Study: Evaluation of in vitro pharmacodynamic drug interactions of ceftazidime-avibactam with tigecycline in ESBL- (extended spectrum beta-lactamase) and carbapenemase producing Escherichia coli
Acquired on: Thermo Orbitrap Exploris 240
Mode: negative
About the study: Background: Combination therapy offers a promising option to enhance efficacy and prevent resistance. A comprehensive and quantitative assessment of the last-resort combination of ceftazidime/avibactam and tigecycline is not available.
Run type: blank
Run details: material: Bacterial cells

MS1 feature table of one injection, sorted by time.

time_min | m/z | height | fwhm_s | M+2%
15.75 | 65.0146 | 6.1e5 | 4 | -
15.75 | 165.0196 | 3.6e5 | 112 | -
15.75 | 145.0523 | 9.1e4 | 3 | -
15.75 | 131.0366 | 7.0e4 | 4 | -
15.75 | 148.0519 | 6.3e4 | 8 | -
15.77 | 89.0245 | 6.4e5 | 21 | -
15.78 | 141.0171 | 1.2e6 | 5 | -
15.80 | 61.0182 | 1.7e6 | 3 | -
15.80 | 116.9287 | 7.2e5 | 13 | -
15.80 | 179.0384 | 1.8e5 | 32 | -
15.82 | 136.8634 | 2.6e5 | 10 | -
15.84 | 156.9911 | 3.4e5 | 64 | -
15.85 | 61.0183 | 1.6e6 | 4 | -
15.85 | 278.0007 | 1.9e5 | 254 | -
15.88 | 141.0171 | 1.2e6 | 7 | -
15.89 | 61.0182 | 1.7e6 | 6 | -
15.90 | 61.9890 | 1.3e5 | 2 | -
15.90 | 355.9786 | 1.1e5 | 87 | -
15.91 | 123.9022 | 1.3e6 | 26 | -
15.97 | 133.0144 | 2.7e5 | 21 | -
15.98 | 61.0182 | 1.7e6 | 7 | -
15.98 | 83.0252 | 7.4e5 | 12 | -
16.02 | 123.9022 | 1.3e6 | 101 | -
16.02 | 132.8681 | 8.7e5 | 15 | -
16.02 | 116.9287 | 7.1e5 | 9 | -
16.03 | 61.0182 | 1.7e6 | 7 | -
16.04 | 496.8018 | 7.9e4 | 124 | -
16.06 | 141.0171 | 1.3e6 | 6 | -
16.06 | 136.8634 | 2.4e5 | 10 | -
16.07 | 247.8972 | 4.6e5 | 131 | -
16.07 | 165.0196 | 4.6e5 | 43 | -
16.07 | 179.0384 | 1.8e5 | 22 | -
16.08 | 73.0296 | 3.7e5 | 12 | -
16.08 | 133.0145 | 3.3e5 | 6 | -
16.09 | 416.8357 | 7.1e4 | 129 | -
16.10 | 89.0245 | 7.1e5 | 70 | -
16.12 | 136.8634 | 2.2e5 | 3 | -
16.13 | 170.8335 | 8.1e5 | 18 | -
16.14 | 65.0146 | 3.9e5 | 21 | -
16.14 | 107.0365 | 6.9e4 | 10 | -
16.15 | 61.0181 | 1.6e6 | 3 | -
16.15 | 167.8369 | 7.5e5 | 22 | -
16.16 | 208.9348 | 1.3e6 | 34 | -
16.17 | 83.0252 | 8.6e5 | 4 | -
16.17 | 101.0245 | 1.3e5 | 238 | -
16.17 | 145.0517 | 8.2e4 | 4 | -
16.18 | 61.0182 | 1.8e6 | 12 | -
16.18 | 87.0089 | 1.3e5 | 289 | -
16.20 | 106.0412 | 8.0e5 | 6 | -
16.20 | 83.0252 | 7.9e5 | 5 | -
16.21 | 134.8949 | 2.7e5 | 58 | -
16.22 | 145.0523 | 6.7e4 | 3 | -
16.25 | 73.0296 | 4.1e5 | 6 | -
16.25 | 293.0288 | 8.8e4 | 116 | -
16.26 | 136.8634 | 2.3e5 | 8 | -
16.26 | 238.8920 | 1.2e5 | 48 | -
16.27 | 170.8335 | 1.0e6 | 9 | -
16.27 | 132.8680 | 8.4e5 | 8 | -
16.27 | 172.8304 | 5.5e5 | 89 | -
16.28 | 179.0384 | 1.8e5 | 9 | -
16.28 | 96.9698 | 1.2e5 | 153 | -
16.29 | 174.8274 | 9.6e4 | 34 | -
16.30 | 176.8264 | 9.3e4 | 28 | -
16.31 | 73.0296 | 3.8e5 | 2 | -
16.31 | 136.8634 | 2.3e5 | 10 | -
16.32 | 83.0252 | 8.1e5 | 4 | -
16.32 | 172.8322 | 1.6e5 | 31 | -
16.34 | 61.0182 | 1.8e6 | 9 | -
16.34 | 125.9004 | 5.2e5 | 139 | -
16.34 | 73.0296 | 3.9e5 | 11 | -
16.34 | 211.9315 | 7.2e4 | 109 | -
16.36 | 141.0171 | 9.8e5 | 3 | -
16.36 | 252.9788 | 2.3e5 | 136 | -
16.37 | 133.0144 | 4.6e5 | 103 | -
16.37 | 145.0522 | 7.5e4 | 4 | -
16.38 | 208.9348 | 1.7e6 | 17 | -
16.38 | 116.9287 | 9.8e5 | 20 | -
16.38 | 121.0297 | 2.4e5 | 108 | -
16.38 | 88.9881 | 7.4e4 | 58 | -
16.39 | 170.8335 | 1.0e6 | 7 | -
16.41 | 209.9344 | 1.9e5 | 123 | -
16.42 | 167.8369 | 1.4e6 | 19 | -
16.42 | 132.8680 | 7.8e5 | 3 | -
16.42 | 210.9318 | 6.9e5 | 126 | -
16.43 | 61.0182 | 1.7e6 | 4 | -
16.43 | 141.0171 | 9.7e5 | 4 | -
16.45 | 83.0252 | 1.1e6 | 13 | -
16.45 | 106.0412 | 1.0e6 | 2 | -
16.45 | 65.0146 | 5.8e5 | 13 | -
16.45 | 145.0522 | 1.0e5 | 4 | -
16.45 | 131.0365 | 7.3e4 | 2 | -
16.46 | 132.8681 | 8.1e5 | 4 | -
16.46 | 136.8634 | 2.0e5 | 3 | -
16.46 | 91.0303 | 2.0e5 | 27 | -
16.46 | 173.0044 | 1.3e5 | 142 | -
16.46 | 107.0365 | 1.0e5 | 4 | -
16.46 | 82.0299 | 7.6e4 | 6 | -
16.46 | 148.0519 | 7.5e4 | 4 | -
16.48 | 61.0182 | 1.7e6 | 4 | -
16.48 | 179.0384 | 1.7e5 | 9 | -
